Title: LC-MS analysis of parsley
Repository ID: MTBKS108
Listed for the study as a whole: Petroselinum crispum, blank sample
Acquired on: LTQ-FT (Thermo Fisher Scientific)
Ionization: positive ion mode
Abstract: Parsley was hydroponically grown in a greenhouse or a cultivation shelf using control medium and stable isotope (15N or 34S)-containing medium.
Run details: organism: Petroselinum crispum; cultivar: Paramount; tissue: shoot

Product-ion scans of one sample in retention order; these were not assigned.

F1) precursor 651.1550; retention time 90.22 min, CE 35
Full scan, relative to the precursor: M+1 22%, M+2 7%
271.130 100.0
403.273 4.4
433.050 5.4
475.076 3.6
519.088 65.7
565.109 7.5

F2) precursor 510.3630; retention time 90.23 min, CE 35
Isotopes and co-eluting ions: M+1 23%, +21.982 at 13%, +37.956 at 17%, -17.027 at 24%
158.947 5.9
208.227 12.5
286.242 13.8
295.244 5.5
311.290 13.7
323.982 10.6
336.157 6.0
352.361 11.9
371.282 12.4
376.190 5.8
385.260 14.7
406.692 6.8
419.160 29.4
420.423 74.2
421.265 39.3
422.232 20.7
424.321 7.5
428.045 6.4
435.982 12.1
452.300 11.4
455.285 15.3
461.487 15.1
462.406 12.5
464.287 25.0
467.364 6.7
492.353 100.0
493.134 21.6
493.736 6.9

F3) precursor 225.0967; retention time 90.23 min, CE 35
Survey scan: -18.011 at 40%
104.951 11.8
107.106 4.0
109.076 4.7
121.098 3.0
123.057 5.7
124.979 3.0
141.113 6.4
147.045 14.4
149.090 4.0
151.042 4.6
155.022 8.0
164.954 10.1
167.137 7.2
169.128 8.6
176.962 3.1
179.119 11.8
183.132 23.3
183.983 64.1
189.130 10.1
195.105 5.0
196.132 3.6
197.122 10.4
201.794 4.2
204.098 5.7
206.988 100.0
208.090 5.3
208.961 4.9
210.180 9.1

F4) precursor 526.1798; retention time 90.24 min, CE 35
221.042 6.6
225.179 15.4
280.213 10.9
283.195 11.2
293.216 7.2
297.239 6.7
304.103 16.4
323.091 9.3
327.205 11.8
351.332 11.9
391.357 10.6
396.140 8.7
421.493 8.3
426.356 6.7
451.540 19.9
452.368 22.7
456.491 8.1
463.385 22.3
465.389 50.3
466.540 19.5
468.314 16.6
473.349 9.9
480.008 18.4
490.682 11.5
507.507 100.0
508.292 41.5
509.147 11.5
511.599 6.6

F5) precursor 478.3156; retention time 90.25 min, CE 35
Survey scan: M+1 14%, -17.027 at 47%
143.019 5.8
193.926 5.3
255.056 6.2
294.246 6.7
297.041 10.9
313.338 7.6
320.923 6.7
328.266 22.7
337.207 5.5
367.377 22.7
368.116 12.0
391.189 6.3
397.121 4.6
416.208 10.3
418.378 14.2
419.460 9.1
421.290 4.6
425.301 5.5
432.276 9.9
436.083 19.0
442.267 13.4
443.291 5.8
448.346 5.8
449.531 9.1
450.425 10.2
451.416 8.6
459.888 7.2
460.711 100.0

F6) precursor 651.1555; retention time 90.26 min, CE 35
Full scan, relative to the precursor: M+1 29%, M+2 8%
271.049 100.0
433.104 5.0
475.282 2.7
519.090 65.3
564.985 4.4

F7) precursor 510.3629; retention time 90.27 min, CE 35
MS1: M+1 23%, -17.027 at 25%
180.092 20.0
208.924 14.9
224.971 17.6
263.849 7.6
293.073 15.8
301.979 19.3
303.191 8.6
310.096 8.4
318.290 16.8
337.072 9.1
339.252 9.6
349.067 9.1
376.232 8.1
379.288 15.9
384.951 13.4
419.928 56.2
422.163 31.3
433.373 15.8
436.452 22.0
450.221 18.1
452.235 24.8
453.949 35.8
466.697 14.7
474.074 34.2
475.202 18.5
479.677 9.6
492.098 100.0
494.059 8.2

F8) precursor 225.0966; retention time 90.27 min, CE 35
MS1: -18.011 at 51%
99.913 4.6
104.900 19.4
108.997 6.0
119.120 2.9
122.991 5.6
141.041 3.5
145.055 5.5
147.069 7.7
151.089 4.0
153.070 4.4
155.003 13.8
161.050 4.7
162.910 4.2
164.107 3.3
164.970 11.3
166.989 7.0
169.101 9.4
179.066 15.5
182.920 43.3
183.989 70.8
189.114 23.5
192.901 4.9
197.165 18.5
202.116 3.3
207.107 100.0
208.047 10.0
209.176 10.3
210.052 4.1

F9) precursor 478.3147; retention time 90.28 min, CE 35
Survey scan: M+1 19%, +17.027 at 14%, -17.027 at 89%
157.060 3.5
181.977 3.3
238.152 3.6
253.230 7.9
254.185 6.2
256.178 15.5
269.799 7.1
280.334 10.4
293.192 7.0
297.154 6.7
321.035 3.5
328.224 13.2
346.808 8.2
355.410 8.5
356.354 6.5
362.250 8.6
375.349 11.7
380.306 9.6
380.934 9.5
404.423 5.9
432.402 4.7
433.770 5.7
443.413 7.6
446.384 18.1
451.287 4.3
460.399 100.0
461.200 52.2
463.295 8.5

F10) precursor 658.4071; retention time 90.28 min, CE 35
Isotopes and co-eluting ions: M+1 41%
360.297 2.1
517.378 100.0
560.372 2.4
639.957 11.8
640.592 64.7

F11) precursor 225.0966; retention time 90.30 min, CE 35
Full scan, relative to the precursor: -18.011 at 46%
79.033 2.8
104.966 8.5
106.943 3.0
109.047 4.0
113.118 2.9
118.987 2.2
137.143 2.1
140.973 2.3
149.043 2.7
151.031 3.0
152.861 3.5
155.048 10.4
165.072 12.6
167.058 3.6
168.915 11.8
179.207 8.4
181.173 2.0
182.800 15.2
183.932 59.3
189.126 12.2
195.063 3.1
196.038 5.5
197.151 11.8
201.954 5.6
207.007 100.0
208.138 11.3
209.104 7.5
210.189 3.4

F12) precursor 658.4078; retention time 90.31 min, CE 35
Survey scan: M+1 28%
517.480 100.0
560.496 2.7
640.443 56.9

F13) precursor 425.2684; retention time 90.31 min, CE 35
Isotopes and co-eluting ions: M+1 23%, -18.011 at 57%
146.910 5.0
207.076 6.3
209.266 12.5
223.215 5.5
226.108 10.4
237.112 8.8
239.224 7.5
253.071 8.8
279.235 11.1
299.228 9.6
305.203 8.0
307.320 7.6
313.059 8.3
323.279 14.4
331.201 11.8
337.378 18.0
351.226 11.2
364.785 17.7
365.447 27.3
367.277 26.7
376.965 5.4
389.174 10.7
390.865 6.1
393.197 14.1
397.263 5.2
406.856 100.0
407.491 69.9
416.066 7.0

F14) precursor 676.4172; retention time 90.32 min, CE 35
256.869 31.2
273.157 43.7
294.984 19.6
330.332 29.8
339.314 28.3
376.368 22.5
382.226 28.3
398.126 21.7
425.267 43.5
429.089 70.1
434.843 18.3
473.450 47.9
475.224 24.7
490.366 30.5
517.320 62.6
528.572 19.6
535.467 26.1
545.356 30.2
568.517 32.4
587.200 55.9
598.291 22.8
603.625 36.0
615.438 26.6
618.267 31.2
623.015 26.9
632.100 36.7
658.261 100.0
659.720 38.4

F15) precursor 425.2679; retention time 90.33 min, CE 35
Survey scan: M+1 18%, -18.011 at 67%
157.096 8.1
178.819 4.6
181.159 4.5
210.976 4.5
221.140 14.6
224.883 5.1
226.256 5.7
237.092 10.5
239.154 10.9
251.126 6.2
253.320 4.5
267.009 16.3
269.257 10.2
277.327 7.6
281.164 9.1
283.275 7.1
297.273 4.7
311.069 6.8
323.097 9.0
333.342 5.5
336.981 18.1
353.150 12.2
361.670 5.5
362.945 8.6
367.136 10.8
379.234 31.8
388.370 5.5
407.244 100.0

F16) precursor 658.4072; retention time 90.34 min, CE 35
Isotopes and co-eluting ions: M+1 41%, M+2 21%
517.378 100.0
560.518 3.3
640.506 85.5

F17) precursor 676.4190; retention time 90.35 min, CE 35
272.177 32.2
290.936 31.2
411.196 39.5
414.356 23.7
417.063 23.9
443.993 21.8
451.024 22.7
479.273 19.3
483.797 23.7
489.152 26.7
503.112 21.8
514.432 23.5
523.230 37.2
545.149 36.5
577.213 36.3
584.376 29.1
588.052 29.7
607.506 29.1
613.615 29.8
616.742 54.9
626.081 34.5
641.041 45.1
644.340 37.1
646.310 20.8
657.706 19.6
658.824 100.0
659.464 31.3
661.113 23.5

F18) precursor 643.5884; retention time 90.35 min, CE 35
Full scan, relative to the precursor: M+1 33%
339.295 35.6
348.707 50.5
355.017 34.2
370.972 23.4
373.246 25.9
394.400 100.0
395.351 34.9
409.730 27.3
428.468 24.8
444.393 19.6
453.357 39.3
473.706 19.5
477.130 25.2
505.341 21.8
513.518 21.0
525.334 29.3
526.935 34.7
531.411 38.7
541.393 56.6
543.043 24.6
548.040 36.1
555.425 20.8
583.297 36.5
589.285 19.5
607.359 22.8
608.380 60.1
611.413 38.8
625.451 75.3

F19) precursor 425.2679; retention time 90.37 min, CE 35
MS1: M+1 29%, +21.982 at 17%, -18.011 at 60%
191.089 9.3
193.129 7.6
223.130 7.2
235.184 11.8
237.205 9.6
267.159 6.2
278.914 7.9
289.207 6.2
293.263 10.9
298.217 7.1
307.222 7.2
317.290 6.1
325.205 17.2
327.314 15.3
329.203 6.8
335.870 9.7
337.116 10.6
339.356 5.4
353.319 5.2
354.221 6.5
365.199 36.6
367.183 18.7
379.316 21.4
380.369 12.4
381.266 5.6
389.087 16.6
406.321 8.2
407.338 100.0

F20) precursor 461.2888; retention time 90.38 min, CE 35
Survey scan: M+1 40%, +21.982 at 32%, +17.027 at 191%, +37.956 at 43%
132.996 10.3
145.019 14.8
155.081 7.3
167.007 6.1
170.979 8.5
189.160 8.8
192.974 49.1
207.180 20.8
252.288 8.4
254.258 9.2
255.214 8.8
271.220 13.4
279.262 30.3
283.095 6.3
296.883 41.4
301.314 9.1
313.253 7.4
319.250 9.4
329.142 19.7
361.286 18.2
387.208 15.3
401.200 33.1
407.382 9.3
415.380 14.6
425.761 12.8
433.651 8.2
443.335 100.0
444.156 9.8

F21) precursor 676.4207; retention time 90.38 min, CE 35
270.077 25.2
281.175 18.0
294.096 18.8
303.175 15.1
349.323 21.9
362.064 14.4
370.284 15.0
371.113 15.6
403.339 24.6
405.198 35.4
431.376 35.3
437.341 20.6
480.281 18.7
493.991 15.6
546.560 18.2
572.320 25.2
588.705 15.5
611.883 34.6
616.208 16.3
618.560 32.6
623.427 29.3
632.436 73.7
640.551 25.2
644.407 43.0
646.468 24.2
657.612 45.4
658.536 100.0
659.346 39.4

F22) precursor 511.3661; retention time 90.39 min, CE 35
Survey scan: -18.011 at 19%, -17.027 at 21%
195.052 14.2
251.228 40.0
265.023 12.2
283.325 13.3
321.138 18.1
323.168 19.8
329.337 13.3
351.322 14.1
353.148 20.7
363.251 54.9
365.206 24.5
367.304 19.7
369.283 27.8
379.441 23.6
381.223 18.2
393.242 14.0
397.191 18.7
405.491 15.1
407.201 28.0
423.507 14.9
435.311 21.4
437.322 13.0
451.200 96.4
451.825 15.3
453.528 14.2
455.024 26.7
483.191 17.1
493.282 100.0

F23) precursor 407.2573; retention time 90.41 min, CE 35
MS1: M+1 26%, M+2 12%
155.039 21.7
157.019 26.9
195.167 21.0
197.153 20.3
209.055 35.2
211.205 29.7
221.185 38.1
223.211 20.1
233.182 22.1
237.180 21.4
239.107 89.5
244.992 25.3
247.219 35.4
251.240 21.8
265.097 22.9
275.117 44.4
285.238 18.9
297.787 25.3
299.244 26.8
301.203 30.8
305.296 27.1
307.353 23.3
311.281 17.5
313.005 21.3
331.269 35.8
349.274 36.8
379.130 21.0
389.292 100.0

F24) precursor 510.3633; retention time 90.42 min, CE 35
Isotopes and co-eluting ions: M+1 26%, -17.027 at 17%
191.117 17.3
232.020 24.3
233.129 21.7
238.979 10.2
265.043 18.9
267.153 16.6
293.249 10.5
309.115 10.9
313.143 21.4
318.961 9.7
325.229 10.5
339.197 19.6
351.170 55.4
391.233 17.9
397.407 11.1
405.152 17.9
407.108 14.5
411.271 27.6
422.477 22.4
423.265 28.0
451.305 45.2
453.876 23.9
457.355 17.0
466.917 13.5
483.580 10.0
493.382 100.0
494.194 24.6
501.958 29.2

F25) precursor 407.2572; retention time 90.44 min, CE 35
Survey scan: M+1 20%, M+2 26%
169.108 20.7
197.166 17.1
209.204 21.1
211.135 36.5
221.183 20.7
223.148 18.1
233.120 29.6
237.002 15.1
239.203 89.9
245.177 18.9
247.200 27.2
265.217 19.2
269.234 14.2
275.175 22.3
285.250 20.7
298.263 38.9
299.155 21.4
301.202 22.8
305.298 20.3
307.171 27.4
311.332 18.6
313.142 16.0
331.200 37.0
347.356 19.2
349.237 40.7
365.216 17.7
379.362 22.4
389.205 100.0

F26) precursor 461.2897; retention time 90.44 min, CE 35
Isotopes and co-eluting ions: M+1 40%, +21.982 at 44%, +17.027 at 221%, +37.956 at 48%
146.952 20.0
193.036 53.9
207.135 51.3
208.787 10.9
211.182 7.1
222.808 7.0
248.951 5.2
253.287 10.3
255.103 16.1
258.196 9.6
279.243 47.6
289.275 7.9
291.021 6.3
297.144 28.6
329.270 20.1
357.372 5.2
373.368 8.2
376.404 6.3
385.060 6.1
397.287 6.7
398.355 6.4
401.355 11.3
403.357 19.0
405.380 5.3
408.135 7.1
419.225 8.8
426.189 6.7
443.322 100.0

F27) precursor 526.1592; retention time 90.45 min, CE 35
165.110 10.2
176.955 15.5
202.119 8.7
213.011 12.4
238.007 14.2
247.095 13.0
309.844 8.9
336.925 9.8
341.317 12.3
351.272 17.7
353.235 30.5
375.104 14.9
393.251 17.6
399.215 21.9
409.396 8.9
417.117 12.5
434.855 10.3
436.195 16.1
449.315 9.2
453.371 18.4
463.360 20.1
465.179 10.9
479.133 38.7
482.489 12.1
491.541 12.0
496.225 14.2
507.332 80.1
508.345 100.0

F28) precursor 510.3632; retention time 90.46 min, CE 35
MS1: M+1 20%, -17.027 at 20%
177.083 18.4
236.990 31.0
265.216 14.0
267.049 14.6
297.099 22.7
298.935 32.5
307.271 16.1
311.275 25.0
332.322 17.4
334.952 21.0
354.962 21.8
381.380 14.1
383.178 13.8
421.281 18.6
423.398 100.0
433.281 15.3
435.469 33.5
437.222 13.6
449.299 18.4
451.393 50.4
453.329 37.8
462.024 16.6
467.449 23.9
475.425 56.5
481.278 22.1
493.334 66.1
494.406 26.5
502.193 35.6

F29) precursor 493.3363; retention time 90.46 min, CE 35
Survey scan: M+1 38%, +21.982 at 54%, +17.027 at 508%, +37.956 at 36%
180.816 9.1
207.129 9.5
217.195 9.4
235.055 8.5
286.897 8.6
293.189 28.4
308.975 18.9
321.219 11.8
347.157 20.7
349.010 9.9
363.156 11.4
372.991 9.1
389.114 9.4
401.339 17.2
403.279 49.2
405.372 41.1
406.295 8.3
407.332 16.1
419.252 13.3
433.351 26.0
435.032 54.0
437.443 21.2
447.458 13.6
449.393 22.2
458.239 18.8
462.287 9.4
474.725 15.4
475.371 100.0

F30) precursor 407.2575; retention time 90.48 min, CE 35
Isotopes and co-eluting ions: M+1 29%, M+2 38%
155.056 24.5
169.088 30.3
181.197 27.2
194.980 34.8
211.136 63.8
221.100 39.7
233.241 35.4
235.167 27.3
239.156 97.3
245.041 33.4
247.153 41.4
251.243 21.9
265.057 22.1
273.118 23.2
275.233 66.7
297.075 25.2
298.132 71.5
299.296 34.4
301.120 32.2
305.204 33.0
307.322 34.0
313.252 23.2
331.268 53.6
347.333 34.4
349.077 37.5
365.245 35.4
388.837 45.2
389.446 100.0

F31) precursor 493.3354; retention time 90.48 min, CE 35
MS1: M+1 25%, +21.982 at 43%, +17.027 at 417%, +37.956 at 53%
150.978 7.0
251.086 8.3
271.235 6.6
275.133 7.5
276.873 15.4
279.893 13.4
281.315 9.0
285.052 9.9
307.214 23.1
320.735 8.5
323.222 11.0
333.230 9.7
349.236 9.2
361.191 10.8
365.111 10.2
377.159 28.1
405.178 54.1
409.732 15.6
419.262 13.6
431.321 9.7
433.430 62.0
435.428 34.6
443.271 7.8
444.142 9.0
457.094 9.2
465.452 21.8
475.322 100.0
476.312 16.8

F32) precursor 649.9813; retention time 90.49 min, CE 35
271.144 67.8
371.177 32.9
377.209 30.7
389.659 19.2
401.393 27.0
417.241 26.2
442.837 19.4
447.453 20.3
463.432 45.6
465.399 25.1
477.060 18.8
480.817 31.4
489.297 24.8
505.404 19.4
517.164 21.5
519.512 28.7
537.506 36.4
546.426 33.9
561.422 50.5
575.342 40.1
589.447 89.6
591.340 36.0
593.483 30.6
606.015 19.5
613.541 26.7
631.108 100.0
632.521 51.3
633.529 48.3

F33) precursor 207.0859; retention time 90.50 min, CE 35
68.888 9.1
88.966 19.5
99.053 2.2
100.902 2.0
107.070 3.0
110.988 6.3
119.072 2.6
122.994 6.8
128.911 25.2
132.983 51.3
145.070 24.9
146.976 23.6
149.079 5.8
151.004 100.0
160.991 2.3
165.070 6.6
165.965 3.0
175.006 4.7
176.110 24.4
177.092 8.0
178.950 9.2
189.061 100.0
192.014 9.4

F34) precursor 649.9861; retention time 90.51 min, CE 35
261.212 11.4
269.109 13.3
271.059 22.9
291.044 12.5
304.178 13.7
323.228 13.5
387.396 20.2
393.140 9.5
401.079 10.2
421.482 9.4
429.247 9.3
447.281 13.2
475.526 12.2
493.320 22.9
517.780 9.6
519.345 12.9
545.493 17.7
548.928 27.1
563.269 12.0
575.485 12.3
589.485 100.0
591.532 10.7
592.907 25.1
593.717 33.2
605.594 14.3
613.388 31.4
631.442 86.8
632.484 20.5

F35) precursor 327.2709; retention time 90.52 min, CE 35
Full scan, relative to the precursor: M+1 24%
148.940 2.0
156.960 3.0
158.982 2.1
174.906 2.5
176.849 2.4
183.154 4.1
187.002 3.5
189.178 2.5
197.106 3.3
199.052 2.6
208.960 2.2
213.087 2.4
213.936 2.9
215.128 3.1
239.089 2.8
249.250 2.8
250.888 13.5
253.025 22.5
254.921 12.6
265.004 3.2
269.194 4.6
272.930 2.6
288.019 5.0
293.183 3.8
297.137 5.4
301.315 2.4
311.144 100.0
312.167 3.2

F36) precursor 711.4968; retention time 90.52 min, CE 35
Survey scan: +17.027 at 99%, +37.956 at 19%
395.446 2.2
450.990 2.1
487.439 2.7
509.340 2.2
525.288 3.4
541.244 2.8
563.506 2.7
599.512 100.0
623.295 3.3
656.003 3.0
675.838 3.6
693.416 10.5

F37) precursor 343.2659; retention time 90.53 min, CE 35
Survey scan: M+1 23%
121.045 2.9
123.056 5.3
183.126 2.4
249.237 6.0
255.168 3.0
296.873 2.3
301.170 4.2
307.289 7.4
325.265 100.0
326.184 2.9

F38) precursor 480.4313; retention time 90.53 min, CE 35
243.126 4.8
253.081 5.3
254.138 4.1
254.857 4.7
256.286 4.3
265.255 5.6
288.158 3.9
307.179 9.2
311.359 6.5
321.176 5.2
330.225 4.6
336.040 4.9
352.353 4.7
365.976 5.5
367.234 7.9
381.312 4.4
391.035 3.6
392.421 14.4
394.331 10.9
398.308 10.8
407.436 5.4
420.280 27.4
422.318 20.0
433.999 6.4
444.658 18.8
448.258 5.0
462.308 100.0
463.266 14.2

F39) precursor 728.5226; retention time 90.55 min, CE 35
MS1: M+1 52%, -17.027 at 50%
293.215 10.7
317.328 6.5
322.142 7.8
380.090 10.9
420.270 7.0
457.323 9.8
465.329 7.9
513.437 11.5
525.957 10.8
526.823 13.2
531.243 8.8
534.290 6.3
544.564 8.5
548.268 5.9
562.616 6.2
599.260 100.0
611.155 7.4
635.435 8.4
639.144 6.2
640.400 10.6
646.587 7.9
663.918 7.6
668.495 15.9
682.493 10.8
684.419 6.5
693.207 9.1
710.372 63.3
711.293 27.9

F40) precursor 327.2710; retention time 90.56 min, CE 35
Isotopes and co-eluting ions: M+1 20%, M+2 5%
118.882 2.4
122.876 6.3
136.993 6.6
139.113 4.6
157.137 4.8
174.983 6.4
182.949 2.9
197.046 3.1
200.114 2.5
209.199 4.5
212.983 2.6
215.083 3.7
227.067 2.3
228.970 4.8
231.013 2.3
237.127 3.7
251.043 19.1
252.985 22.4
255.162 13.0
265.175 4.6
269.217 4.2
283.255 7.4
288.065 4.0
297.262 12.1
298.172 3.4
301.219 3.8
311.165 100.0
313.238 2.3

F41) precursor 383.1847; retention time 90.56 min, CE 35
115.098 4.2
135.107 100.0
158.929 7.1
166.975 3.4
201.062 3.3
217.137 13.7
219.127 4.0
223.117 5.0
225.266 5.0
237.147 4.0
243.080 5.2
251.291 4.9
253.168 7.1
269.218 3.0
275.197 5.2
287.293 3.3
295.004 3.6
307.110 3.2
309.249 15.1
323.214 90.1
325.250 4.3
342.202 2.5
347.277 7.1
351.309 31.1
355.379 5.7
364.751 33.8
365.404 60.8
366.066 2.6

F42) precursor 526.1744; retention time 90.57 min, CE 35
214.201 9.1
241.050 8.3
253.300 8.1
277.265 16.6
278.279 12.3
279.172 8.3
279.893 9.2
308.862 8.1
319.183 8.5
350.306 13.0
351.377 21.6
352.390 33.3
356.213 9.5
383.280 11.2
394.386 12.7
431.052 15.2
432.193 8.7
433.332 13.9
449.315 11.5
465.246 35.1
468.129 14.8
469.010 9.5
482.412 24.1
490.584 8.4
495.321 7.3
507.335 90.4
508.368 100.0
509.379 29.0

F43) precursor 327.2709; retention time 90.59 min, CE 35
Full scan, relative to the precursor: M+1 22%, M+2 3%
97.032 2.4
110.989 2.2
136.854 3.0
139.034 2.4
145.001 2.8
171.020 3.6
175.049 2.9
177.221 2.4
181.002 2.2
182.959 5.7
209.165 8.1
215.241 3.5
229.135 4.2
235.057 2.6
250.946 13.1
252.914 21.2
255.159 8.0
283.098 9.4
287.989 8.3
293.245 6.2
297.086 3.4
301.357 2.3
311.136 100.0
312.155 3.2

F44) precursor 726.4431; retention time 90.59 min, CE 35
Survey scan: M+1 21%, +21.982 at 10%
215.041 10.4
264.992 10.2
375.150 11.8
378.221 11.8
406.364 8.6
425.507 8.3
441.283 14.0
461.320 23.9
474.118 14.1
511.394 48.3
529.355 100.0
547.094 32.7
564.310 20.0
579.974 8.4
593.198 13.4
597.557 35.9
599.578 8.7
624.790 10.7
639.332 9.5
641.809 10.9
647.386 15.4
652.987 11.0
673.386 23.2
682.467 14.1
691.171 19.2
695.308 27.2
708.565 74.6
709.354 17.0

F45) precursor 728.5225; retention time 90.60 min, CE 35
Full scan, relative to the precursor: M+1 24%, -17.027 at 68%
270.108 7.3
283.241 7.5
318.135 8.0
363.046 9.0
367.394 7.6
372.424 11.3
377.174 12.9
386.173 9.1
399.416 8.0
448.465 10.4
452.361 7.7
512.280 8.4
513.375 19.3
528.222 7.6
531.359 52.4
546.225 9.0
573.746 10.2
593.593 13.7
599.448 100.0
627.311 13.9
661.497 15.4
675.698 12.0
684.523 12.2
690.342 9.9
693.078 48.6
710.470 52.5
711.223 42.4
712.568 9.1

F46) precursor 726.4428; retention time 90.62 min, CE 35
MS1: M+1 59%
297.367 7.9
307.295 8.0
333.030 9.5
393.043 6.8
425.711 10.8
443.292 17.6
455.219 6.3
461.364 18.1
473.312 6.8
477.135 6.2
478.555 10.7
494.334 9.4
511.383 52.9
529.432 100.0
547.211 22.6
551.630 11.3
564.186 9.2
597.378 9.5
603.324 7.4
637.331 8.7
645.323 6.7
659.111 6.8
673.258 27.0
682.557 8.4
690.704 12.5
691.392 14.6
708.265 17.3
709.268 15.2

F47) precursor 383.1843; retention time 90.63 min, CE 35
124.146 4.9
135.089 100.0
176.981 4.8
179.085 6.1
180.871 5.2
183.087 4.7
212.935 3.7
217.003 8.3
222.801 5.7
225.160 3.3
239.009 3.4
241.305 3.4
243.274 7.6
249.068 3.5
251.139 7.1
255.319 4.0
263.030 3.7
267.078 4.9
272.971 7.7
295.109 10.7
307.041 3.4
321.189 7.3
323.224 55.2
340.693 3.6
347.157 15.8
351.238 25.1
364.204 17.6
365.257 47.7

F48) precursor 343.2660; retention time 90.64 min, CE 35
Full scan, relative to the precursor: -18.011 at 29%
123.044 3.3
175.097 2.1
247.118 2.1
249.080 3.6
255.105 2.7
297.183 3.3
301.177 6.7
307.206 8.7
314.360 2.7
325.218 100.0
325.946 2.7

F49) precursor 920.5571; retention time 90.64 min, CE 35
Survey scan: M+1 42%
350.317 26.5
358.437 28.3
444.896 24.5
520.394 22.6
529.554 100.0
561.557 31.4
567.285 31.7
568.430 27.8
608.460 47.3
620.135 30.1
635.756 52.4
648.607 27.7
654.887 30.3
665.953 41.4
705.427 22.6
730.838 16.9
790.633 69.5
791.558 81.0
853.168 33.6
860.791 77.1
867.323 36.0
884.634 90.0
902.724 71.4

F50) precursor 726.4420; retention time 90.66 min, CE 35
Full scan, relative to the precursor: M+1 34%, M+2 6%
261.081 5.4
297.108 4.1
336.359 5.5
339.078 7.1
375.094 4.3
422.291 4.2
437.100 4.2
461.422 13.7
481.294 4.1
493.555 7.9
511.541 16.1
529.394 100.0
539.494 8.2
547.307 14.1
549.590 6.1
559.282 4.4
597.566 10.9
605.456 6.3
613.172 4.3
643.397 10.5
655.255 7.3
665.365 6.2
673.385 18.6
682.039 4.4
691.447 14.9
695.390 7.2
708.315 15.1
709.207 13.9

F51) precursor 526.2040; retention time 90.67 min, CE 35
154.994 15.7
167.068 11.6
309.360 19.9
316.247 9.7
336.236 11.0
343.330 16.6
351.254 38.2
353.427 17.3
354.439 20.2
364.231 10.4
373.319 9.3
392.298 18.4
415.217 9.8
423.261 12.0
425.469 18.9
438.387 24.9
440.175 16.1
464.452 9.8
465.380 18.8
466.177 18.8
467.277 46.5
468.149 30.9
482.239 11.6
490.402 42.7
491.429 10.8
494.701 18.2
508.118 100.0
509.152 74.8
